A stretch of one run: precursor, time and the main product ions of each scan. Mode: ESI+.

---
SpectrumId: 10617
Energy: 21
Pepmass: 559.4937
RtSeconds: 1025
ions:
  96.0624: 65
  281.1816: 67
  323.7693: 78
  475.4008: 100
  503.8807: 67
  517.4484: 87
  524.7288: 64

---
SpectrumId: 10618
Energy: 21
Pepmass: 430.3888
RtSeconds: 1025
ions:
  60.0808: 13
  64.9775: 13
  69.0016: 5
  98.9847: 6
  158.9639: 100
  282.7431: 5
  408.0971: 4
  430.3894: 15

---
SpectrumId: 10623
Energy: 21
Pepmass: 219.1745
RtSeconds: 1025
ions:
  205.8315: 3
  219.1743: 100

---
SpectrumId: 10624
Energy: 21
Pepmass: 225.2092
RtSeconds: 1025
ions:
  88.1120: 18
  100.1120: 78
  102.1277: 100
  143.1181: 7

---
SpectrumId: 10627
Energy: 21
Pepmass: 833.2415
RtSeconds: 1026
ions:
  96.9916: 19
  103.0656: 18
  172.1696: 100
  184.8421: 24
  195.1794: 19
  234.9916: 23
  259.1084: 18
  355.0697: 21
  444.4728: 19

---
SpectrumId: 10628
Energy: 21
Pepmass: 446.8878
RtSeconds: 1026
ions:
  54.9989: 43
  174.9379: 100
  207.2168: 39
  231.0592: 44
  310.1585: 48
  400.1131: 50

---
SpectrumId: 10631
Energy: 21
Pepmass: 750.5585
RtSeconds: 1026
ions:
  88.1120: 100
  750.5582: 59

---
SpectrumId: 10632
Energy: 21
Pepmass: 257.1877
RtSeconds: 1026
ions:
  127.0614: 1
  151.8567: 1
  154.0835: 1
  167.0363: 1
  195.0126: 3
  196.0057: 1
  196.1815: 1
  231.2580: 1
  257.1876: 100

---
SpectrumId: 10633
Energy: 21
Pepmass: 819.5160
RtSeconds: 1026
ions:
  102.1277: 100
  155.1551: 77
  215.0443: 67
  539.5685: 72
  752.0623: 77
  759.6222: 78

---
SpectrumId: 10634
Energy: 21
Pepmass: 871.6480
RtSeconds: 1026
ions:
  101.9527: 8
  150.8899: 9
  171.9250: 8
  201.8785: 9
  209.2012: 100
  286.0294: 9
  302.3332: 9
  307.3436: 10
  330.3851: 9
  501.1678: 8
  566.4285: 10

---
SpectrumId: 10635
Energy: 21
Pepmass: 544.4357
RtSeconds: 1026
ions:
  60.9966: 96
  133.9323: 88
  158.9638: 93
  178.1699: 83
  270.8184: 83
  409.4284: 88
  477.1238: 100

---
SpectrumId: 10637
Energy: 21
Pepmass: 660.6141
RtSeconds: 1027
ions:
  85.0184: 34
  176.0842: 31
  376.8562: 36
  387.7800: 30
  551.9974: 29
  625.5798: 35
  643.5866: 100
  660.6121: 51

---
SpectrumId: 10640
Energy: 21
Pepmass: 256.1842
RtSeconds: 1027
ions:
  125.1074: 1
  157.0794: 1
  194.0094: 4
  256.1842: 100

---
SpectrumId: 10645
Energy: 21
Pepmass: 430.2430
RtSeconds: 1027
ions:
  60.0809: 19
  64.9775: 14
  92.0511: 7
  158.9640: 100
  199.2152: 6
  208.9529: 8
  360.0287: 8
  410.9765: 7
  430.2414: 62

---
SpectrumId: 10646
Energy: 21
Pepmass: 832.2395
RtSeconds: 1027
ions:
  149.0449: 11
  160.0678: 8
  221.0848: 16
  281.0518: 14
  299.0611: 11
  355.0695: 57
  415.0395: 8
  418.9951: 9
  429.0880: 10
  496.0671: 7
  529.0314: 7
  745.3228: 8
  832.2393: 100

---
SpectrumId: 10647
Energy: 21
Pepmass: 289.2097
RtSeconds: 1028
ions:
  52.9680: 12
  63.9837: 11
  88.1121: 100
  89.0289: 11
  260.0698: 12

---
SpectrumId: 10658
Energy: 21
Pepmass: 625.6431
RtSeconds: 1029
ions:
  74.0977: 15
  88.1120: 100
  89.1154: 19
  217.8706: 16
  221.0856: 22
  282.9422: 17
  507.9084: 17
  513.2584: 46
  569.3199: 19
  609.2704: 16
  625.6384: 71

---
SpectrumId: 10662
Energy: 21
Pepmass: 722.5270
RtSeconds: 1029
ions:
  82.9503: 3
  106.9127: 2
  160.0634: 2
  163.1152: 2
  259.1694: 3
  308.8860: 2
  316.8908: 3
  401.2158: 2
  455.1771: 3
  495.2660: 10
  523.4425: 3
  551.3281: 26
  607.3364: 4
  607.3916: 28
  658.2230: 3
  663.4539: 34
  722.5275: 100

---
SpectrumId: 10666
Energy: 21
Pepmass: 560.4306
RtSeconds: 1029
ions:
  97.1091: 30
  136.9819: 31
  158.9640: 30
  170.1538: 100
  443.3671: 32
  516.2284: 27
  518.4502: 36
  526.3379: 31

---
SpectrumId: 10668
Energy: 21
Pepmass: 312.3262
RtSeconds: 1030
ions:
  100.0408: 6
  130.8683: 7
  162.0928: 6
  207.1852: 7
  286.9121: 6
  312.3262: 100

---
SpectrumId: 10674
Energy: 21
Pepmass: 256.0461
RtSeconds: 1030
ions:
  88.0757: 7
  125.1071: 8
  194.0092: 59
  256.0460: 100

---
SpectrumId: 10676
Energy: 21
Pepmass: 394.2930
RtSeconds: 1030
ions:
  51.9998: 41
  69.0556: 34
  101.0508: 38
  122.9479: 32
  149.0239: 52
  150.0265: 97
  202.0896: 66
  204.1835: 39
  206.0239: 46
  209.1169: 100
  291.2588: 37
  379.4628: 50
  382.9115: 34

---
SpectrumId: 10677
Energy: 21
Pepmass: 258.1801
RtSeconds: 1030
ions:
  56.0407: 3
  196.0056: 8
  258.1790: 100

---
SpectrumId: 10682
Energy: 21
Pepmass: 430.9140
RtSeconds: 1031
ions:
  52.9363: 4
  60.0808: 16
  64.9774: 10
  98.9843: 6
  123.1115: 5
  158.9640: 100
  238.1718: 5
  320.9189: 5
  422.2618: 5
  430.9166: 10

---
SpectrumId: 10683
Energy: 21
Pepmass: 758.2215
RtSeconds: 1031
ions:
  149.0450: 9
  198.0838: 3
  202.0900: 5
  221.0841: 6
  222.2443: 3
  225.0422: 5
  259.3069: 3
  281.0510: 11
  299.0616: 28
  314.3879: 3
  316.2029: 3
  341.0176: 6
  355.0700: 12
  359.0287: 13
  415.0370: 12
  429.0883: 11
  442.1525: 3
  503.1069: 12
  596.0814: 3
  737.2499: 4
  758.2215: 100

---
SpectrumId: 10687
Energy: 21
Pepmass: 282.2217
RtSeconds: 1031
ions:
  103.0347: 4
  186.1155: 3
  211.8486: 4
  266.2432: 4
  282.2218: 100

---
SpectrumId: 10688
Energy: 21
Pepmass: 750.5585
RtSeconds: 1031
ions:
  88.1122: 100
  89.1156: 42
  249.9442: 23
  352.9811: 25
  399.6721: 25
  409.9047: 26
  570.1577: 27
  634.8840: 27
  708.1761: 26

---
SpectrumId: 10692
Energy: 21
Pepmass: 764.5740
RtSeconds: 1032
ions:
  102.1276: 100
  764.5735: 36

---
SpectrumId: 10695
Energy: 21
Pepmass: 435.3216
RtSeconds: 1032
ions:
  59.8869: 22
  74.8735: 24
  92.8977: 23
  99.8909: 21
  105.8868: 22
  126.1062: 22
  164.9791: 22
  186.8554: 23
  203.2424: 21
  270.8757: 22
  328.0642: 30
  435.3249: 100

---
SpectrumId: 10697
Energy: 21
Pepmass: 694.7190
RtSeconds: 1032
ions:
  102.1277: 100
  211.1255: 18
  471.2840: 20
  471.3318: 20
  621.8857: 21
  639.5289: 20

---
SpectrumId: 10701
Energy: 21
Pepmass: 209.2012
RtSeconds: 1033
ions:
  149.0233: 4
  167.0339: 1
  209.2010: 100

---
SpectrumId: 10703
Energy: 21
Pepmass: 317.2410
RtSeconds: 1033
ions:
  102.1277: 100
  147.8788: 10
  205.8570: 9
  283.1984: 9

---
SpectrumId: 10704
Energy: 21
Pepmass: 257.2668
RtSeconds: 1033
ions:
  161.1779: 1
  164.8465: 1
  195.0127: 3
  196.0058: 1
  214.1275: 1
  257.2669: 100

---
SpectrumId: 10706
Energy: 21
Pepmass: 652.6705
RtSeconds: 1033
ions:
  87.0175: 6
  88.1120: 100
  95.1169: 7
  123.8466: 7
  213.9944: 7
  246.2325: 9
  352.9842: 7
  353.7427: 7
  396.2814: 7
  565.5683: 15
  593.5967: 9
  652.6710: 38

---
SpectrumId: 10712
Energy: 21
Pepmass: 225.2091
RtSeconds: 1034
ions:
  88.1122: 18
  100.1121: 76
  102.1277: 100
  143.1181: 7

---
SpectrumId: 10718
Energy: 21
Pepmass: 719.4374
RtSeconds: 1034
ions:
  121.0511: 45
  202.0898: 100
  420.1068: 50
  431.7950: 52
  496.4794: 52
  686.7612: 61

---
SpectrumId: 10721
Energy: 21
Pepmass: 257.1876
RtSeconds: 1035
ions:
  78.0001: 1
  168.0013: 1
  195.0126: 3
  257.1874: 100

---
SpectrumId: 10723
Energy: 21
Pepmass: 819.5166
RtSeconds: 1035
ions:
  88.6840: 59
  90.3028: 54
  96.4480: 53
  156.1752: 100
  189.0739: 61
  415.9294: 57

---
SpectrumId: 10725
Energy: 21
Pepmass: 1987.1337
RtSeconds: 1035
ions:
  150.6561: 89
  159.8056: 79
  163.8295: 100
  183.1757: 91
  293.3341: 89
  636.3624: 100
  867.9434: 95
  1190.6753: 87

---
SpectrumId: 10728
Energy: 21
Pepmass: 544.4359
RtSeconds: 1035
ions:
  227.0838: 100
  230.0017: 59
  243.8155: 47
  249.0679: 57
  295.0186: 50
  306.9532: 50
  334.8383: 54
  349.2089: 49

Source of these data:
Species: Homo sapiens; human cytomegalovirus
Instrument: Thermo Orbitrap Exploris 240
Run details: strain: primary human foreskin fibroblasts (HFF); material: cultured primary fibroblast cells; time: 72 hours post infection; method: positive mode, reversed phase C18; treatment: HCMV infection with vehicle (water); sample source: Primary human fibroblast cells (HFF)
Title: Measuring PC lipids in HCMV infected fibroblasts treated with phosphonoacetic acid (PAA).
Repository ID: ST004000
